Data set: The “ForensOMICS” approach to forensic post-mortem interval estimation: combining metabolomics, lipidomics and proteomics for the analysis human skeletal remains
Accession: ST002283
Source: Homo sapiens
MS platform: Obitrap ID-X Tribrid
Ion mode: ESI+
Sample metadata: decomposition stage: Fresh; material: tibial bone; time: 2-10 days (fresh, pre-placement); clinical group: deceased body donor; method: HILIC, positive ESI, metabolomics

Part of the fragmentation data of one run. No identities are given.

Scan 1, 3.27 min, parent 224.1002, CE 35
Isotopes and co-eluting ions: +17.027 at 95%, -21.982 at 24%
strong (>30%): 224.0997
medium (5-30%): 57.0695 164.9291 213.7714 216.2304

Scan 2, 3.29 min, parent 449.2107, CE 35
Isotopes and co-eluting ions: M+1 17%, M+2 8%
strong (>30%): 236.0994

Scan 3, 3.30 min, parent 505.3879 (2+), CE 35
strong (>30%): 133.0851 173.4616 177.1109 221.1373 362.2205
medium (5-30%): 147.3561 147.3670 147.3771 360.5463 362.7203 389.5894 459.2778 542.8758 571.9684 630.1619 635.3776 931.9970 971.4542

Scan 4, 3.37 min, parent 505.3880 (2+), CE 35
strong (>30%): 133.0851 147.3595 177.1115 221.1380
medium (5-30%): 147.3309 147.3400 147.3508 147.3701 173.4578 199.1236 253.3493 283.1745 308.4477 321.8392 362.2214 362.7230 503.3003 647.9389

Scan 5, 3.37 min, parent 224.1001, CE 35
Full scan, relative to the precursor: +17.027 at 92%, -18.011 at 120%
strong (>30%): 59.0258 64.9025 90.9274 131.8407 139.0857 203.9260 224.1002

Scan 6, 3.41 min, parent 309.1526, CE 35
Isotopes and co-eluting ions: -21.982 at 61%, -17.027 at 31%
strong (>30%): 309.1524
medium (5-30%): 59.0488 63.0743 66.9804 72.9433 75.0351 93.0126 103.0329 154.0849 164.9856 183.1433

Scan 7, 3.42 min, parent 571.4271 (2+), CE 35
strong (>30%): 133.0853 147.3642 173.4609 177.1112
medium (5-30%): 117.0905 147.3442 147.3533 147.3757 153.9837 180.0871 219.5876 220.8501 238.6913 249.3246 518.0743 542.1155 721.1329 772.7861

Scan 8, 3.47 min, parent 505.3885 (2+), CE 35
strong (>30%): 133.0852 173.4619 177.1113 221.1373 362.2216
medium (5-30%): 186.0526 218.5142 219.2652 240.3653 255.8138 288.3990 302.0651 302.9789 384.0303 425.4684 468.2409 484.1735 676.7366

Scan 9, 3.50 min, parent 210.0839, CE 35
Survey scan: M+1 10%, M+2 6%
strong (>30%): 174.0538 210.0841
medium (5-30%): 62.0680 66.9912 94.0224

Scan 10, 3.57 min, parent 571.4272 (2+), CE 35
strong (>30%): 133.0853 173.4567 173.4665 177.1113 221.1373
medium (5-30%): 117.0904 164.6951 199.1248 216.3161 251.2061 265.1623 341.3410 418.9290 428.7626 489.0774 563.9172 638.5261 809.0242

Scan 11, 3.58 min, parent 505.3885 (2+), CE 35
strong (>30%): 133.0852 173.4594 177.1113 362.2214 362.7221
medium (5-30%): 111.9177 115.0101 145.0156 167.9086 176.2751 247.5855 330.8311 338.0984 459.2805 496.8749 497.0594 572.0220 753.3603

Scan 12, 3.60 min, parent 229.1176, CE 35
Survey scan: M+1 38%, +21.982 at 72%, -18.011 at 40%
strong (>30%): 70.0647 112.0751
medium (5-30%): 72.0804 140.0699
weak (<5%): 72.0654 85.9889 98.9374 119.8585 151.0382 159.9230 170.1170

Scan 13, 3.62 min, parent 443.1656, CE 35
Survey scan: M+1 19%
strong (>30%): 305.1560
medium (5-30%): 86.0960
weak (<5%): 131.0514 214.2610 223.9483 347.0927 369.1877 415.2470

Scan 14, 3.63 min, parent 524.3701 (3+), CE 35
strong (>30%): 184.0725 524.3704
medium (5-30%): 173.4610 507.4244
weak (<5%): 133.0853 302.6326 324.8148 401.7793 452.8300 452.9006 506.3565 508.2284 618.9171 1105.5015 1143.5562 1299.4631

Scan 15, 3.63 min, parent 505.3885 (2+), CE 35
strong (>30%): 133.0852 136.0751 147.3513 147.3617 173.4568 173.4651 177.1113 221.1374 362.2217 362.7227 502.4102
medium (5-30%): 147.3713 475.2187 516.5358 547.3290 553.1732 588.6533 788.9298

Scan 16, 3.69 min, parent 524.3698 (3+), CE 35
strong (>30%): 184.0724 524.3696
medium (5-30%): 133.0853 173.4611 507.4234
weak (<5%): 134.9866 182.7444 197.0422 220.8507 242.3496 283.1742 318.7946 347.2442 475.9471 570.4094 594.1316 604.2025 895.5273

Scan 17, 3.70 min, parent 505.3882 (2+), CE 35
strong (>30%): 133.0852 173.4614 177.1114 221.1377 362.2206
medium (5-30%): 115.4756 139.0712 153.0421 175.5270 188.3129 199.1241 234.7427 269.9601 306.1767 362.7218 399.3586 547.3291 595.7243

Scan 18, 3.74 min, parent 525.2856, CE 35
strong (>30%): 89.0592 184.0719 525.2856
medium (5-30%): 83.8711 95.9181 133.0852 136.8328 203.0965

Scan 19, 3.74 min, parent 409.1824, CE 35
strong (>30%): 74.0049 89.9253 104.9907 125.0982 128.9308 147.1828 376.1476 409.1803

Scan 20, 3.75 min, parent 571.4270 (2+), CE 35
strong (>30%): 133.0851 173.4586
medium (5-30%): 117.0904 128.1200 129.2237 134.0886 156.8909 159.6811 177.1114 187.6897 199.1250 199.6266 262.4686 367.8866 428.8127 503.7658 552.8522 919.1346

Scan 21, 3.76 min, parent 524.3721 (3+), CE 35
strong (>30%): 133.0850 147.3559 173.4602 177.1111 184.0723 507.4245
medium (5-30%): 144.9484 147.3465 147.3649 147.3748 185.0755 195.1851 369.9995 433.4512 524.3687 866.2839 1340.3749 1474.2261

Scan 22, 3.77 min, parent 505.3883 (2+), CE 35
strong (>30%): 133.0851 177.1111
medium (5-30%): 139.2404 150.3349 151.2743 166.6701 173.4591 199.1245 245.4751 271.2559 287.2689 362.2218 366.4764 461.2493 547.3275 587.3168 647.8583 845.1909

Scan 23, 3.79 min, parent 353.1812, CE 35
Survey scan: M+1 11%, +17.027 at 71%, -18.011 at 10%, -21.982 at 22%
strong (>30%): 70.0647 91.9569 98.0595 126.0544 132.1630 197.1276 225.1221 282.1444
medium (5-30%): 120.8893 183.9281 206.0292 295.0261 306.2575 328.0256

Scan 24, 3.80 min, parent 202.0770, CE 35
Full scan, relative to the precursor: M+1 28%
strong (>30%): 202.0767
medium (5-30%): 160.0598
weak (<5%): 60.9117 86.0596 96.0438 97.9663 106.8800 136.0887 147.1834

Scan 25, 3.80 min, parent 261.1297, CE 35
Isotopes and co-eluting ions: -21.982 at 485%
strong (>30%): 83.8788 86.8787 110.1094 261.1294
medium (5-30%): 75.9461 75.9485 97.0081 165.1970

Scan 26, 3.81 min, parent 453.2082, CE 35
strong (>30%): 89.0591 112.9725 147.9600 173.9955 211.7743 240.7924 322.0887 379.2210 435.3307

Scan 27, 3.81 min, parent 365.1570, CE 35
strong (>30%): 85.9279 98.0990 145.0480 203.1385 256.0074

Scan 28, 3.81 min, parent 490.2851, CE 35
strong (>30%): 70.9361 89.0592 182.1098 240.2533 262.1151 266.2179 294.8597 304.2345

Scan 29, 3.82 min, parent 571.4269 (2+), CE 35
strong (>30%): 133.0851 177.1113
medium (5-30%): 117.0903 147.3427 147.3521 147.3622 147.3714 173.4642 221.1368 371.2272 415.9340 511.7806 545.1768 547.3304 740.4655 741.4681 746.4146 989.9831

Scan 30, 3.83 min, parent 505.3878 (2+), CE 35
strong (>30%): 133.0851 136.0749 173.4592 177.1114 195.1118 223.1057 362.2216 457.2066
medium (5-30%): 147.3483 147.3575 147.3665 147.3770 221.1374 243.1505 251.1009 429.2118 547.3298 591.3531

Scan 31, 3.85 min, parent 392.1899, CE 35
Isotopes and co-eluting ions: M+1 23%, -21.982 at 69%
strong (>30%): 392.1893
medium (5-30%): 374.1785
weak (<5%): 116.8800 130.0011 136.9997 138.1849 138.9371 182.1467 201.8858 208.1044 308.1480 347.1664

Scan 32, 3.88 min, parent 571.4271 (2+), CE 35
strong (>30%): 133.0852 173.4579 177.1110
medium (5-30%): 117.0902 131.6619 176.9668 178.1147 255.7415 331.2157 343.1155 386.0693 456.4804 501.3835 503.3103 563.4152 564.1826 589.7724 760.1290

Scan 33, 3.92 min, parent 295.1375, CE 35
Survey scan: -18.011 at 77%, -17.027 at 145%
strong (>30%): 92.8807 143.0816 162.1372 295.1389

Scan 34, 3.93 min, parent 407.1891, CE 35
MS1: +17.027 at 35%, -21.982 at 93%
strong (>30%): 407.1892
medium (5-30%): 67.0821 94.9409 126.8462 134.9545 313.1974 318.0767 349.9999 350.1680

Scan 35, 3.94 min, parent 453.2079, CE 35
strong (>30%): 66.9278 95.0497 133.0854 193.2162 240.8079 260.9420 288.3134 433.8912 453.2097

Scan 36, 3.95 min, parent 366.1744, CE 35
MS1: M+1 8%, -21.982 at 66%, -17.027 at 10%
strong (>30%): 366.1739
weak (<5%): 70.0647 137.1651 169.8137 179.8380 222.0846 250.1156 321.1521 348.1631

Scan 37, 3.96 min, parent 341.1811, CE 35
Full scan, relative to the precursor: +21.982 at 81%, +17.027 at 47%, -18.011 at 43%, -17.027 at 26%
strong (>30%): 62.9210 70.0648 72.0805 84.9747 98.0595 129.1015 143.8497 195.0757 225.9066 252.0971 319.3033 324.6642
medium (5-30%): 82.0342 181.2133 267.0287

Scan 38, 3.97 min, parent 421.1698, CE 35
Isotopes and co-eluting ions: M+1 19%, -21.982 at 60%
strong (>30%): 421.1681
weak (<5%): 68.9998 71.0772 118.0651 193.0572 216.2315 221.0523 223.1043 227.1415 231.1423 280.1254 307.8444 324.1158 401.8847

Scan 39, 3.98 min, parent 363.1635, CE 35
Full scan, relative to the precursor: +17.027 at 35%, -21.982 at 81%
strong (>30%): 173.4619 363.1629
medium (5-30%): 74.9957 75.2166 89.6547 104.4000 131.7359 139.3056 195.9830 251.3915

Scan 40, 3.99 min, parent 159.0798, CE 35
strong (>30%): 70.0647
medium (5-30%): 113.0704 116.0700
weak (<5%): 114.0544

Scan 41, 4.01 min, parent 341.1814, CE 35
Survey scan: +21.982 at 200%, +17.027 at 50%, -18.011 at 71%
strong (>30%): 70.0648 70.9731 71.0623 72.0804 102.0879 129.1017 131.1115 155.8592

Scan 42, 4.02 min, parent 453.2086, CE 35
strong (>30%): 70.0647 321.1815 399.7482 431.3227 453.2038

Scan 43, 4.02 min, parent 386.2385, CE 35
strong (>30%): 63.9078 70.0648 76.8795 87.0436 138.1634 143.1302 157.1146 265.0252

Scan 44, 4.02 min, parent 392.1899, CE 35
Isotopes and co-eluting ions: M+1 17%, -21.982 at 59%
strong (>30%): 392.1896
medium (5-30%): 234.0829 347.1671
weak (<5%): 175.8558 181.0574 191.8834 198.1144 238.9049 283.8846 374.1779

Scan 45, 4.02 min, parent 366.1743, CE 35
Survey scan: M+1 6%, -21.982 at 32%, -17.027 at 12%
strong (>30%): 366.1742
medium (5-30%): 70.0646 250.1156
weak (<5%): 338.8726 348.1627 363.9799

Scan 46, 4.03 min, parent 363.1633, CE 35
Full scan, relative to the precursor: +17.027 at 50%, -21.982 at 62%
strong (>30%): 363.1627
medium (5-30%): 100.9262 100.9371 120.0802 132.8699 345.0359 345.1517

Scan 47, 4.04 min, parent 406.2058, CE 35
strong (>30%): 111.1197 152.0226 204.7836 242.8534 282.1180 373.1105

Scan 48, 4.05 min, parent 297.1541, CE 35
strong (>30%): 173.4581
medium (5-30%): 59.6038 59.8365 62.8002 72.8431 87.1945 160.1069 173.4672 185.7246 230.0222 280.1671

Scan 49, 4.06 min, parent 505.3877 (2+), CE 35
strong (>30%): 133.0851 173.4582 177.1112 362.2210
medium (5-30%): 147.3514 147.3608 147.3717 221.1371 362.7212 503.3065 535.7700 547.3287 549.8329 676.8778 834.9084 916.8489 922.0115 960.8632

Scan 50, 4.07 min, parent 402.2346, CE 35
strong (>30%): 95.8558 113.0525 175.9348 263.9738

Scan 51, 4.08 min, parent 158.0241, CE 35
strong (>30%): 94.0258 141.0655
medium (5-30%): 105.1092 158.0241

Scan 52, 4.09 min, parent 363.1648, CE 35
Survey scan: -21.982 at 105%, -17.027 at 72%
strong (>30%): 120.0800 363.1636
medium (5-30%): 93.1315 204.0074 295.3073 299.0196 313.2487

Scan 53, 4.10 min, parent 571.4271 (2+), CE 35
strong (>30%): 133.0851 173.4582 177.1112
medium (5-30%): 138.3586 146.5713 150.6953 151.8048 153.7007 166.8572 173.4686 198.0597 282.9564 343.1312 394.1823 480.2918 489.6840 534.7192 904.6853

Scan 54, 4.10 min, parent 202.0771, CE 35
strong (>30%): 202.0768
medium (5-30%): 156.1376
weak (<5%): 86.9498

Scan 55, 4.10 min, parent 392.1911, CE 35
strong (>30%): 120.0803 392.1901
medium (5-30%): 66.8967 89.0592 107.8472 148.1922 266.2678 326.2982

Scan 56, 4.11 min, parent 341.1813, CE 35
strong (>30%): 63.9932 70.0648 115.0810 162.8561 163.1084 177.0477 239.8956 293.3241

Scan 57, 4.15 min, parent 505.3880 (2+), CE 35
strong (>30%): 133.0852 173.4634 177.1112
medium (5-30%): 173.4560 190.0893 197.2161 214.5070 221.1373 234.2705 237.1491 242.7330 243.1501 245.7573 254.5578 262.6825 362.2211 503.3034 591.3566

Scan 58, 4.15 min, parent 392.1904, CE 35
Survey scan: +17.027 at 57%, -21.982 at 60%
strong (>30%): 392.1897
medium (5-30%): 65.0811 120.0800 125.8297 127.0007 344.0667

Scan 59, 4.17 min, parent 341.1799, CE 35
strong (>30%): 70.0648 87.0826 121.8521 163.8908

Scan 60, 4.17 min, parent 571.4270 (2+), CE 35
strong (>30%): 133.0852 177.1112
medium (5-30%): 147.3341 147.3437 147.3532 147.3637 147.3725 147.3821 173.4561 173.4637 221.1373 230.0161 290.8288 328.9168 373.7075 580.1728 785.4903 993.7462

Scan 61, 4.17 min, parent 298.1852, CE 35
strong (>30%): 60.4840 67.3585 70.0646 70.5455 71.4595 75.4667 80.7704 87.0436 106.2939 107.5106 166.2684 173.4566 173.4654 249.3832 250.1605

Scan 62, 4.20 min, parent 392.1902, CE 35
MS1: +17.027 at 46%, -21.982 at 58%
strong (>30%): 392.1899
medium (5-30%): 64.9927 70.9287 89.0591 96.0500 115.8964 227.2386 231.2691 275.0667 279.7646 324.2661 354.9387 382.4122

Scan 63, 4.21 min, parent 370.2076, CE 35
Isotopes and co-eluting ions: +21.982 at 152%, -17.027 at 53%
strong (>30%): 70.0647 71.0853 72.0805 115.0860 121.0641 165.0901 172.1077 227.1266 287.3064
medium (5-30%): 75.0455

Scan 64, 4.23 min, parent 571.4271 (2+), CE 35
strong (>30%): 133.0852 173.4580
medium (5-30%): 147.3552 147.3643 147.3739 147.3930 173.4662 177.1116 221.1371 239.7000 267.0878 279.0830 300.3772 309.1891 390.7636 563.4169 785.4874 899.2660

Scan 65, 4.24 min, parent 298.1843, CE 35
strong (>30%): 66.9828 70.0648 71.0310 78.0617 86.0961 87.0436 110.0214 163.0098 201.2021 275.6923 277.9447

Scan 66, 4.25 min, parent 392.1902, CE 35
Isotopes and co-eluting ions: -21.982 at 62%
strong (>30%): 392.1902
medium (5-30%): 114.0233 121.8935 166.8552

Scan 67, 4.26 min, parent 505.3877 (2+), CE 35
strong (>30%): 133.0851 173.4610 177.1110
medium (5-30%): 147.3451 147.3539 147.3644 221.1375 253.4738 297.8174 335.0103 341.3395 362.2215 454.5454 636.2119 665.4846 674.0674 821.0916 946.2895

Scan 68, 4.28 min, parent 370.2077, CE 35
strong (>30%): 70.0647 71.0851 89.0593 93.0695 115.0860 121.0641 165.0902 199.1057 227.1274 333.9008 355.1918

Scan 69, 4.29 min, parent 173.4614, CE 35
strong (>30%): 57.0737 82.0390 128.8344 166.0469

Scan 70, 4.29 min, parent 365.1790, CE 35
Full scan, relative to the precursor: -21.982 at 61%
strong (>30%): 365.1790
medium (5-30%): 82.0112 85.9242 126.9186 136.9346 151.0960 204.1214 251.1817 259.8193 270.8213

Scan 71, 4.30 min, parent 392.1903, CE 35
strong (>30%): 392.1899
medium (5-30%): 64.0872 96.8970 102.0003 123.8457 142.8258 285.7659

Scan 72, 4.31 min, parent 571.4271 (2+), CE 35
strong (>30%): 133.0851 177.1111
medium (5-30%): 134.0881 147.3327 147.3504 147.3602 147.3698 147.3803 173.4578 199.6259 221.1369 353.2170 358.8339 381.8135 413.6270 462.4731 478.3979 1056.3303

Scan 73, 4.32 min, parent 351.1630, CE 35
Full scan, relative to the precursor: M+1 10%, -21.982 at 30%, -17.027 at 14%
strong (>30%): 351.1628
medium (5-30%): 70.9265 91.9537 129.0043 131.1455 162.0578 346.3690

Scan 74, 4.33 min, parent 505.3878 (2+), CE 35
strong (>30%): 133.0852 173.4573 173.4672 177.1115 221.1377
medium (5-30%): 128.0632 155.0981 198.1991 199.1247 200.1356 256.1080 258.3647 362.2203 453.1654 597.2422 635.3785 686.1224 821.2926
